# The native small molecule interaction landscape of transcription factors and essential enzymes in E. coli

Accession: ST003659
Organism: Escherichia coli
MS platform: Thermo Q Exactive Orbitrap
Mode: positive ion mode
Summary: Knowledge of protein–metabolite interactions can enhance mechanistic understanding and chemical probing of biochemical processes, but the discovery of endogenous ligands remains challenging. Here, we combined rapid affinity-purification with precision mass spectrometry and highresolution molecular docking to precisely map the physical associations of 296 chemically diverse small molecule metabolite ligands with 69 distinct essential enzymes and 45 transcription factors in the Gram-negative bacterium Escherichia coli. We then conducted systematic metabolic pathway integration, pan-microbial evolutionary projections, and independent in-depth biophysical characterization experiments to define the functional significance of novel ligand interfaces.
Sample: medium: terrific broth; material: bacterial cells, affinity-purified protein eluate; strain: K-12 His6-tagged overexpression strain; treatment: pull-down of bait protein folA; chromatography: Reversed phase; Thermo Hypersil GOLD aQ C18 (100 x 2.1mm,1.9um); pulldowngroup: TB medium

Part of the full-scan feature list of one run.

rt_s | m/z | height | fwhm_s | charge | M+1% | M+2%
464 | 164.143 | 9.2e4 | 8 | - | - | -
465 | 541.460 | 6.1e6 | 6 | 1 | 27 | -
465 | 557.454 | 1.5e6 | 5 | - | - | -
465 | 425.376 | 1.0e5 | 11 | - | - | -
466 | 258.223 | 4.6e5 | 45 | - | - | -
466 | 319.190 | 3.1e5 | 117 | - | - | -
466 | 503.387 | 2.1e5 | 8 | - | - | -
466 | 293.242 | 1.1e5 | 13 | - | - | -
468 | 242.283 | 1.0e7 | 13 | 1 | 16 | 2
468 | 235.142 | 5.3e5 | 18 | - | - | -
468 | 118.155 | 3.3e5 | 8 | - | - | -
468 | 255.219 | 1.8e5 | 12 | - | - | -
469 | 677.536 | 1.6e6 | 5 | 1 | 33 | -
469 | 693.531 | 7.9e5 | 5 | - | - | -
469 | 709.526 | 7.5e5 | 5 | - | - | -
469 | 557.472 | 3.4e5 | 5 | - | - | -
469 | 381.127 | 9.0e4 | 15 | - | - | -
471 | 585.485 | 5.1e6 | 5 | 1 | 35 | -
471 | 257.219 | 3.5e6 | 43 | - | - | -
471 | 617.475 | 1.6e6 | 5 | - | - | -
471 | 601.480 | 1.6e6 | 5 | - | - | -
471 | 118.088 | 8.4e5 | 22 | - | - | -
471 | 238.246 | 2.6e5 | 31 | - | - | -
471 | 118.020 | 1.4e5 | 12 | - | - | -
472 | 118.157 | 7.5e5 | 5 | - | - | -
472 | 523.374 | 2.0e5 | 23 | - | - | -
472 | 534.400 | 1.4e5 | 14 | - | - | -
473 | 525.465 | 1.2e6 | 5 | 1 | 28 | -
473 | 292.274 | 1.9e5 | 12 | - | - | -
473 | 105.138 | 1.2e5 | 76 | - | - | -
474 | 555.475 | 2.1e6 | 5 | 1 | 40 | -
474 | 629.512 | 2.0e6 | 5 | 1 | 39 | -
474 | 571.470 | 6.5e5 | 6 | - | - | -
474 | 661.502 | 6.2e5 | 5 | - | - | -
474 | 645.507 | 5.9e5 | 5 | - | - | -
475 | 673.538 | 1.1e6 | 5 | - | - | -
477 | 705.527 | 3.7e5 | 5 | - | - | -
477 | 123.091 | 1.5e5 | 12 | - | - | -
478 | 717.564 | 7.9e5 | 5 | - | - | -
478 | 761.590 | 4.0e5 | 5 | - | - | -
478 | 117.147 | 1.4e5 | 14 | - | - | -
479 | 599.501 | 2.0e6 | 4 | 1 | 29 | -
479 | 631.491 | 7.7e5 | 4 | - | - | -
481 | 606.330 | 5.4e5 | 5 | - | - | -
483 | 643.527 | 1.5e6 | 5 | - | - | -
484 | 719.543 | 6.1e5 | 5 | - | - | -
484 | 569.491 | 5.3e5 | 5 | - | - | -
486 | 516.472 | 4.8e5 | 6 | - | - | -
486 | 763.569 | 3.4e5 | 5 | - | - | -
486 | 399.357 | 1.7e5 | 5 | - | - | -
486 | 118.020 | 1.3e5 | 7 | - | - | -
487 | 118.156 | 8.6e5 | 34 | - | - | -
487 | 642.398 | 2.9e5 | 5 | - | - | -
489 | 118.225 | 1.2e5 | 14 | - | - | -
489 | 269.185 | 1.2e5 | 7 | - | - | -
492 | 182.190 | 2.5e5 | 7 | - | - | -
493 | 242.283 | 4.7e7 | 13 | 1 | 17 | 1
493 | 142.158 | 3.1e5 | 14 | - | - | -
493 | 765.575 | 1.0e5 | 11 | - | - | -
495 | 235.143 | 5.4e5 | 20 | - | - | -
495 | 612.503 | 5.2e5 | 4 | - | - | -
495 | 625.553 | 1.5e5 | 7 | - | - | -
496 | 118.089 | 8.4e5 | 6 | - | - | -
496 | 333.204 | 2.1e5 | 21 | - | - | -
497 | 500.370 | 7.2e6 | 5 | 1 | 27 | -
497 | 516.365 | 2.3e6 | 5 | 1 | 26 | -
497 | 518.406 | 1.6e5 | 18 | - | - | -
498 | 748.554 | 4.8e5 | 8 | - | - | -
498 | 792.580 | 3.0e5 | 7 | - | - | -
498 | 1377.092 | 9.1e4 | 20 | - | - | -
499 | 704.529 | 5.9e5 | 6 | 1 | 49 | -
499 | 232.086 | 3.1e5 | 74 | - | - | -
499 | 720.524 | 2.7e5 | 6 | - | - | -
499 | 503.386 | 2.2e5 | 17 | - | - | -
501 | 660.503 | 4.8e5 | 7 | 1 | 60 | -
501 | 616.477 | 2.5e5 | 7 | - | - | -
501 | 234.085 | 1.6e5 | 54 | - | - | -
502 | 298.346 | 5.0e5 | 13 | - | - | -
503 | 118.088 | 1.0e6 | 8 | - | - | -
503 | 1396.917 | 3.4e5 | 6 | - | - | -
503 | 497.434 | 1.9e5 | 17 | - | - | -
503 | 390.285 | 1.4e5 | 15 | - | - | -
504 | 1176.786 | 3.0e6 | 6 | - | - | -
504 | 1220.813 | 2.2e6 | 5 | 1 | 78 | -
504 | 1192.781 | 1.9e6 | 6 | 1 | 60 | 32
504 | 1264.839 | 1.2e6 | 6 | - | - | -
504 | 1236.806 | 1.2e6 | 6 | 1 | 72 | -
504 | 824.577 | 1.1e6 | 5 | 1 | 48 | -
504 | 1308.865 | 8.8e5 | 5 | - | - | -
504 | 1280.832 | 8.8e5 | 7 | 1 | 76 | 37
504 | 1352.892 | 6.3e5 | 5 | - | - | -
504 | 1324.859 | 4.5e5 | 5 | - | - | -
504 | 1397.942 | 3.4e5 | 5 | 1 | 103 | -
504 | 1441.970 | 2.8e5 | 6 | - | - | -
504 | 487.392 | 2.4e5 | 19 | - | - | -
504 | 1412.910 | 1.8e5 | 7 | - | - | -
505 | 1000.682 | 8.4e6 | 5 | 1 | 55 | 16
505 | 956.656 | 7.6e6 | 5 | 1 | 60 | 16
505 | 1044.708 | 7.2e6 | 5 | 1 | 62 | 19
505 | 1088.734 | 5.7e6 | 6 | 1 | 56 | -
505 | 912.629 | 5.7e6 | 5 | 1 | 56 | 20
505 | 1132.760 | 4.8e6 | 6 | - | - | -
505 | 1016.676 | 3.9e6 | 5 | 1 | 69 | 24
505 | 972.650 | 3.7e6 | 5 | 1 | 44 | 19
505 | 1060.702 | 3.6e6 | 6 | 1 | 65 | 22
505 | 868.603 | 3.2e6 | 6 | 1 | 50 | -
505 | 1104.729 | 3.1e6 | 6 | 1 | 71 | 22
505 | 1148.755 | 2.5e6 | 6 | 1 | 76 | 38
505 | 928.624 | 2.5e6 | 5 | 1 | 47 | 17
505 | 1178.815 | 1.3e6 | 5 | 1 | 38 | -
505 | 884.598 | 1.2e6 | 6 | 1 | 65 | -
505 | 1265.865 | 1.2e6 | 6 | 1 | 68 | 30
505 | 1222.845 | 9.4e5 | 7 | 1 | 41 | -
505 | 1309.886 | 8.8e5 | 6 | 1 | 74 | -
505 | 1353.921 | 7.3e5 | 6 | 1 | 66 | -
505 | 1090.768 | 7.1e5 | 7 | - | - | -
505 | 840.572 | 4.7e5 | 5 | - | - | -
505 | 1073.770 | 2.6e5 | 5 | - | - | -
505 | 780.552 | 1.8e5 | 5 | - | - | -
506 | 1134.792 | 9.5e5 | 7 | 1 | 36 | -
506 | 910.643 | 5.8e5 | 5 | - | - | -
506 | 199.216 | 1.4e5 | 6 | - | - | -
508 | 850.622 | 1.9e6 | 6 | 1 | 46 | -
508 | 866.617 | 1.1e6 | 7 | 1 | 56 | -
508 | 970.671 | 9.7e5 | 6 | 1 | 55 | -
508 | 894.648 | 9.4e5 | 6 | - | - | -
508 | 1014.698 | 8.6e5 | 6 | 1 | 67 | -
508 | 1058.723 | 8.4e5 | 5 | - | - | -
508 | 1102.749 | 7.7e5 | 6 | - | - | -
508 | 1118.745 | 6.4e5 | 6 | 1 | 59 | -
508 | 1146.776 | 5.6e5 | 5 | - | - | -
508 | 1190.801 | 5.3e5 | 5 | - | - | -
508 | 141.102 | 3.7e5 | 6 | - | - | -
508 | 1323.908 | 3.6e5 | 5 | - | - | -
508 | 1234.826 | 2.5e5 | 5 | - | - | -
508 | 898.613 | 2.2e5 | 6 | - | - | -
509 | 806.596 | 2.7e6 | 6 | 1 | 52 | -
509 | 822.591 | 1.7e6 | 6 | 1 | 46 | -
509 | 1074.718 | 6.6e5 | 6 | 1 | 85 | -
509 | 926.645 | 6.1e5 | 5 | 1 | 65 | -
509 | 1030.693 | 5.6e5 | 7 | 1 | 63 | -
509 | 1162.770 | 5.2e5 | 6 | 1 | 74 | -
509 | 986.666 | 5.0e5 | 6 | - | - | -
509 | 1192.836 | 4.1e5 | 5 | - | - | -
509 | 1279.883 | 3.7e5 | 5 | - | - | -
509 | 882.618 | 3.7e5 | 5 | - | - | -
509 | 1236.864 | 3.6e5 | 5 | - | - | -
509 | 1250.823 | 3.0e5 | 5 | - | - | -
509 | 1207.798 | 2.1e5 | 5 | - | - | -
510 | 762.570 | 4.9e6 | 6 | 1 | 53 | 18
510 | 778.565 | 3.2e6 | 6 | 1 | 49 | 14
510 | 942.641 | 5.1e5 | 8 | - | - | -
510 | 748.554 | 3.9e5 | 5 | - | - | -
510 | 693.529 | 1.8e5 | 12 | - | - | -
510 | 240.222 | 1.8e5 | 14 | - | - | -
510 | 118.225 | 1.8e5 | 16 | - | - | -
511 | 718.544 | 8.2e6 | 5 | 1 | 43 | 10
511 | 734.539 | 5.3e6 | 5 | 1 | 40 | 12
511 | 223.254 | 1.0e6 | 28 | - | - | -
511 | 704.529 | 6.0e5 | 5 | - | - | -
511 | 639.406 | 3.9e5 | 6 | - | - | -
511 | 279.263 | 3.9e5 | 13 | - | - | -
511 | 118.151 | 1.7e5 | 12 | - | - | -
512 | 674.518 | 7.1e6 | 5 | 1 | 43 | 10
512 | 690.513 | 4.5e6 | 6 | 1 | 37 | -
512 | 660.503 | 8.5e5 | 5 | - | - | -
512 | 269.185 | 4.8e5 | 70 | - | - | -
512 | 595.380 | 3.8e5 | 6 | - | - | -
512 | 450.319 | 3.0e5 | 9 | - | - | -
513 | 630.492 | 5.4e6 | 5 | 1 | 36 | -
513 | 646.487 | 3.4e6 | 6 | 1 | 43 | -
513 | 118.156 | 1.7e6 | 13 | - | - | -
513 | 602.461 | 1.7e6 | 7 | 1 | 38 | -
513 | 616.477 | 7.1e5 | 8 | - | - | -
513 | 611.354 | 4.6e5 | 7 | - | - | -
513 | 238.246 | 4.0e5 | 12 | - | - | -
513 | 405.277 | 3.0e5 | 38 | - | - | -
515 | 586.466 | 1.8e6 | 6 | 1 | 32 | -
515 | 558.435 | 1.0e6 | 5 | - | - | -
515 | 118.154 | 6.6e5 | 13 | - | - | -
515 | 567.328 | 5.1e5 | 6 | - | - | -
515 | 572.450 | 3.3e5 | 6 | - | - | -
515 | 1377.092 | 2.2e5 | 15 | - | - | -
516 | 301.214 | 1.1e6 | 27 | - | - | -
516 | 235.335 | 1.1e6 | 15 | - | - | -
517 | 317.209 | 8.8e5 | 39 | - | - | -
517 | 238.245 | 6.6e5 | 26 | - | - | -
517 | 307.258 | 2.7e5 | 14 | - | - | -
518 | 285.289 | 4.3e6 | 7 | 1 | 22 | -
518 | 117.986 | 3.6e5 | 39 | - | - | -
518 | 194.117 | 3.2e5 | 24 | - | - | -
518 | 118.093 | 2.5e5 | 12 | - | - | -
518 | 502.412 | 2.4e5 | 15 | - | - | -
519 | 155.154 | 2.0e5 | 8 | - | - | -
520 | 235.141 | 1.3e6 | 19 | - | - | -
520 | 732.559 | 3.9e5 | 8 | - | - | -
520 | 776.586 | 3.0e5 | 7 | - | - | -
522 | 118.158 | 1.6e6 | 9 | - | - | -
523 | 688.533 | 4.4e5 | 8 | 1 | 56 | -
523 | 118.149 | 3.8e5 | 10 | - | - | -
523 | 347.362 | 2.9e5 | 16 | - | - | -
524 | 118.088 | 2.0e6 | 22 | - | - | -
524 | 704.529 | 2.5e5 | 9 | - | - | -
524 | 121.130 | 2.4e5 | 14 | - | - | -
525 | 164.143 | 2.6e5 | 10 | - | - | -
526 | 118.157 | 2.0e6 | 7 | - | - | -
526 | 235.333 | 1.4e6 | 14 | - | - | -
526 | 644.507 | 3.0e5 | 10 | - | - | -
532 | 754.419 | 4.2e7 | 5 | 1 | 44 | 10
532 | 738.424 | 3.5e7 | 5 | 1 | 43 | 10
532 | 333.204 | 4.8e5 | 30 | - | - | -
532 | 172.132 | 3.0e5 | 27 | - | - | -
533 | 118.088 | 2.1e6 | 19 | - | - | -
533 | 156.078 | 1.5e6 | 8 | - | - | -
533 | 150.127 | 9.6e5 | 6 | - | - | -
533 | 503.386 | 5.7e5 | 19 | - | - | -
533 | 285.172 | 3.4e5 | 30 | - | - | -
534 | 235.139 | 1.4e6 | 9 | - | - | -
534 | 503.399 | 6.8e5 | 19 | - | - | -
534 | 178.158 | 6.0e5 | 23 | - | - | -
535 | 118.225 | 3.1e5 | 19 | - | - | -
537 | 627.459 | 6.9e5 | 3 | - | - | -
538 | 235.331 | 1.4e6 | 9 | - | - | -
540 | 118.157 | 2.1e6 | 8 | - | - | -
540 | 249.253 | 3.4e5 | 20 | - | - | -
541 | 235.335 | 1.4e6 | 9 | - | - | -
544 | 121.130 | 2.4e5 | 7 | - | - | -
544 | 118.162 | 2.0e5 | 12 | - | - | -
545 | 166.086 | 3.0e5 | 30 | - | - | -
547 | 118.155 | 1.1e6 | 9 | - | - | -
547 | 471.397 | 3.3e5 | 15 | - | - | -
547 | 333.204 | 2.8e5 | 6 | - | - | -
548 | 118.089 | 2.0e6 | 15 | - | - | -
548 | 235.142 | 1.4e6 | 66 | - | - | -
548 | 487.392 | 3.4e5 | 30 | - | - | -
549 | 118.158 | 1.4e6 | 8 | - | - | -
550 | 117.986 | 3.8e5 | 35 | - | - | -
550 | 770.448 | 2.2e5 | 5 | - | - | -
552 | 518.406 | 2.0e5 | 19 | - | - | -
553 | 1377.092 | 2.5e5 | 22 | - | - | -
556 | 118.087 | 1.7e6 | 5 | - | - | -
556 | 235.331 | 1.4e6 | 10 | - | - | -
556 | 238.245 | 7.2e5 | 50 | - | - | -
556 | 471.410 | 3.4e5 | 19 | - | - | -
557 | 530.442 | 3.3e5 | 29 | - | - | -
561 | 140.104 | 1.7e6 | 7 | - | - | -
561 | 118.157 | 1.6e6 | 15 | - | - | -
562 | 471.397 | 3.4e5 | 15 | - | - | -
563 | 118.087 | 1.7e6 | 6 | - | - | -
563 | 235.622 | 2.9e5 | 16 | - | - | -
564 | 118.225 | 2.6e5 | 21 | - | - | -
566 | 118.088 | 1.9e6 | 20 | - | - | -
566 | 532.421 | 2.9e5 | 42 | - | - | -
566 | 222.148 | 2.9e5 | 12 | - | - | -
566 | 121.130 | 2.3e5 | 14 | - | - | -
571 | 156.078 | 1.3e6 | 6 | - | - | -
576 | 544.457 | 2.1e5 | 12 | - | - | -
577 | 166.086 | 3.1e5 | 17 | - | - | -
577 | 1377.091 | 2.2e5 | 9 | - | - | -
577 | 517.318 | 1.6e5 | 10 | - | - | -
579 | 161.136 | 3.0e5 | 58 | - | - | -
582 | 313.320 | 1.1e6 | 13 | - | - | -
582 | 502.413 | 2.5e5 | 24 | - | - | -
584 | 181.105 | 2.3e5 | 7 | - | - | -
585 | 121.130 | 2.4e5 | 14 | - | - | -
589 | 118.095 | 2.7e5 | 10 | - | - | -
589 | 164.143 | 2.2e5 | 6 | - | - | -
591 | 118.088 | 1.6e6 | 6 | - | - | -
596 | 156.078 | 3.0e6 | 6 | - | - | -
596 | 140.104 | 2.3e6 | 5 | - | - | -
